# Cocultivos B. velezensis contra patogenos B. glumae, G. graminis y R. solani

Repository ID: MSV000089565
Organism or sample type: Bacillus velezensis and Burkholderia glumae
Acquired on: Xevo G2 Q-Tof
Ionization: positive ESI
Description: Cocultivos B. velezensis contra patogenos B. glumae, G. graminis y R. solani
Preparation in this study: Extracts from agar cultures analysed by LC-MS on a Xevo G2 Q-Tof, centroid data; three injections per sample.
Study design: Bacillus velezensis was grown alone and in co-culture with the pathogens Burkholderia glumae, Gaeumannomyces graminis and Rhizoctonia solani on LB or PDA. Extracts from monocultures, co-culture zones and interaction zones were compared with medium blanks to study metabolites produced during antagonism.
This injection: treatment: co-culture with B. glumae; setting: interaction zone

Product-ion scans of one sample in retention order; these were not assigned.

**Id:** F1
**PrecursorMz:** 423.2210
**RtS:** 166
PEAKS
71.055 (5); 77.040 (4)
79.053 (8); 82.027 (4)
83.052 (17); 91.061 (5)
146.077 (4); 148.092 (8)
150.074 (5); 153.074 (6)
163.047 (4); 174.098 (4)
184.117 (4); 185.137 (6)
190.081 (4); 196.115 (6)
198.130 (6); 201.088 (4)
213.094 (7); 215.073 (6)
217.125 (5); 218.134 (7)
225.180 (5); 227.077 (4)
243.128 (5); 244.142 (5)
244.942 (5); 255.139 (5)
257.122 (5); 259.101 (100)
260.104 (32); 262.799 (4)
308.304 (5); 310.131 (4)
407.234 (6); 423.220 (62)

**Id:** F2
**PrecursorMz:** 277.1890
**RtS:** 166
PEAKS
91.057 (8); 95.053 (6)
105.073 (3); 107.052 (5)
115.059 (4); 116.067 (2)
117.074 (3); 123.048 (8)
129.072 (5); 131.090 (7)
132.904 (2); 133.106 (3)
133.917 (5); 135.087 (5)
142.084 (2); 144.096 (4)
147.047 (2); 149.913 (2)
150.917 (3); 157.104 (4)
159.083 (3); 159.123 (3)
163.080 (7); 167.923 (2)
171.116 (2); 173.102 (2)
177.098 (4); 179.112 (100)
180.114 (9); 189.134 (2)
201.051 (2); 217.166 (8)
218.168 (2); 219.143 (13)
235.176 (97); 236.178 (18)

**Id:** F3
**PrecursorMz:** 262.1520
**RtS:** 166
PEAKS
91.059 (1); 117.073 (1)
131.054 (1); 132.059 (1)
144.086 (2); 145.069 (2)
145.096 (2); 146.063 (1)
146.101 (4); 147.070 (2)
160.118 (2); 172.077 (1)
173.086 (2); 186.097 (15)
187.104 (16); 188.112 (5)
200.110 (1); 202.128 (4)
203.136 (17); 204.139 (2)
205.081 (2); 206.084 (3)
232.103 (15); 233.108 (2)
246.119 (100); 247.126 (33)
248.131 (3); 262.150 (27)

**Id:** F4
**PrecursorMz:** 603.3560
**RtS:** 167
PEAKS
164.110 (2); 172.075 (1)
192.990 (1); 204.102 (11)
244.103 (2); 246.120 (1)
260.274 (2); 266.157 (3)
273.171 (1); 285.174 (1)
286.181 (5); 288.163 (25)
289.167 (4); 294.154 (1)
330.173 (11); 347.197 (2)
348.165 (2); 356.193 (1)
376.230 (1); 378.244 (4)
380.227 (100); 381.229 (17)
382.220 (1); 422.238 (3)
423.229 (2); 449.273 (2)
467.297 (1); 472.260 (1)
489.283 (2); 493.279 (2)
511.284 (11); 512.292 (3)
559.356 (2); 585.343 (5)
586.337 (3); 603.352 (13)

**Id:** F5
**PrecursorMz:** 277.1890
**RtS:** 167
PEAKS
91.058 (12); 95.055 (4)
105.075 (9); 107.053 (9)
115.059 (3); 116.064 (3)
120.086 (4); 123.046 (6)
124.049 (3); 128.066 (7)
129.073 (7); 131.090 (16)
132.904 (4); 133.918 (10)
135.087 (4); 143.085 (4)
149.911 (8); 150.920 (3)
151.925 (3); 157.110 (3)
159.088 (6); 159.117 (10)
160.096 (3); 161.102 (3)
163.080 (9); 179.112 (98)
180.117 (8); 198.937 (3)
201.055 (3); 201.129 (3)
205.129 (3); 217.164 (10)
219.145 (10); 220.146 (3)
235.175 (100); 236.177 (18)

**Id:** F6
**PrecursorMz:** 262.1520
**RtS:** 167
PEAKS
91.059 (3); 105.039 (1)
105.076 (1); 117.071 (1)
118.070 (1); 120.078 (1)
132.085 (2); 144.085 (1)
145.068 (2); 145.093 (2)
146.060 (2); 146.100 (5)
151.930 (1); 160.119 (3)
161.091 (1); 162.107 (2)
172.081 (3); 173.086 (1)
186.097 (14); 187.105 (16)
188.112 (4); 202.127 (3)
203.133 (19); 204.137 (2)
205.079 (3); 206.086 (3)
232.103 (12); 233.106 (3)
246.119 (100); 247.126 (34)
248.130 (4); 262.149 (31)

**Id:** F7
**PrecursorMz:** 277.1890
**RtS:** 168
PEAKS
91.057 (8); 95.054 (5)
115.057 (4); 117.070 (4)
120.088 (8); 123.048 (6)
131.088 (6); 132.908 (13)
133.915 (20); 135.087 (5)
141.072 (4); 146.073 (4)
146.917 (3); 147.045 (2)
149.912 (14); 150.915 (5)
150.928 (3); 151.921 (8)
156.100 (3); 159.084 (7)
159.123 (4); 163.083 (10)
164.081 (5); 167.921 (8)
168.099 (6); 168.926 (4)
174.187 (3); 177.099 (3)
179.112 (100); 180.111 (4)
201.053 (5); 201.135 (3)
217.165 (14); 219.143 (15)
235.176 (82); 236.181 (12)

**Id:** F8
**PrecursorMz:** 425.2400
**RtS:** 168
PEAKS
79.059 (11); 81.073 (6)
84.085 (10); 105.070 (6)
108.081 (8); 111.041 (5)
114.097 (15); 131.055 (10)
132.042 (15); 143.087 (6)
154.121 (16); 158.100 (8)
163.045 (5); 166.088 (6)
170.146 (5); 174.013 (5)
203.147 (5); 210.002 (6)
213.112 (6); 218.166 (7)
225.106 (7); 233.151 (5)
237.142 (7); 243.147 (5)
253.009 (9); 259.099 (94)
260.103 (17); 289.204 (14)
325.065 (11); 334.893 (6)
347.825 (5); 349.830 (6)
379.092 (6); 379.160 (5)
407.234 (17); 425.237 (100)

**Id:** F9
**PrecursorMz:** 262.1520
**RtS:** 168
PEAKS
91.056 (7); 115.060 (1)
117.058 (1); 117.077 (2)
118.068 (1); 120.095 (2)
131.053 (3); 131.074 (4)
132.081 (4); 132.908 (2)
133.089 (1); 145.069 (2)
146.063 (5); 146.102 (4)
147.079 (2); 159.067 (2)
160.115 (3); 165.076 (2)
172.083 (2); 173.090 (6)
178.089 (2); 186.095 (7)
187.104 (20); 202.130 (4)
203.135 (22); 204.105 (2)
204.139 (3); 205.079 (4)
206.083 (4); 216.086 (2)
219.094 (3); 232.104 (14)
246.119 (100); 247.126 (38)
248.124 (3); 262.150 (35)

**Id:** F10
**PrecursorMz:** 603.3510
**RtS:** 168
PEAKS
136.116 (1); 172.081 (1)
204.105 (8); 266.158 (2)
270.151 (2); 284.168 (1)
286.184 (3); 288.162 (26)
289.164 (4); 330.175 (6)
378.244 (5); 379.241 (2)
380.225 (100); 381.231 (21)
382.235 (2); 421.251 (1)
422.239 (4); 432.239 (1)
439.261 (1); 449.283 (1)
467.292 (1); 472.259 (1)
489.280 (1); 493.279 (1)
511.287 (13); 512.298 (2)
513.289 (2); 541.341 (2)
559.358 (1); 585.336 (4)
586.351 (2); 587.350 (1)
603.350 (19)

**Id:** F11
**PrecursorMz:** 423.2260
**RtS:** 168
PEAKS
107.055 (8); 109.057 (9)
109.087 (9); 121.078 (9)
123.086 (7); 130.085 (11)
136.083 (9); 146.059 (10)
159.124 (7); 161.064 (15)
163.041 (11); 173.073 (28)
181.108 (19); 184.119 (13)
186.099 (19); 207.133 (7)
213.088 (21); 217.123 (13)
219.205 (7); 222.138 (7)
244.115 (11); 248.187 (7)
250.060 (8); 250.099 (7)
257.115 (12); 259.104 (100)
260.101 (8); 260.117 (8)
269.148 (8); 274.983 (15)
275.331 (9); 277.136 (10)
283.120 (11); 365.831 (8)
407.242 (15); 423.220 (97)

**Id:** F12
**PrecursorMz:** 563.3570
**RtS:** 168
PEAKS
91.056 (55); 105.075 (100)
108.084 (45); 117.074 (40)
121.068 (43); 122.064 (39)
128.066 (54); 129.075 (51)
131.086 (70); 136.115 (78)
141.074 (60); 142.078 (37)
143.089 (87); 145.107 (65)
155.088 (46); 157.104 (39)
160.079 (60); 162.097 (33)
167.087 (39); 169.103 (38)
174.098 (57); 179.091 (45)
180.102 (37); 181.106 (59)
182.122 (90); 183.123 (73)
186.100 (40); 188.110 (62)
195.120 (36); 203.089 (34)
209.104 (39); 209.138 (87)
214.129 (45); 223.152 (47)
234.115 (41); 251.152 (75)
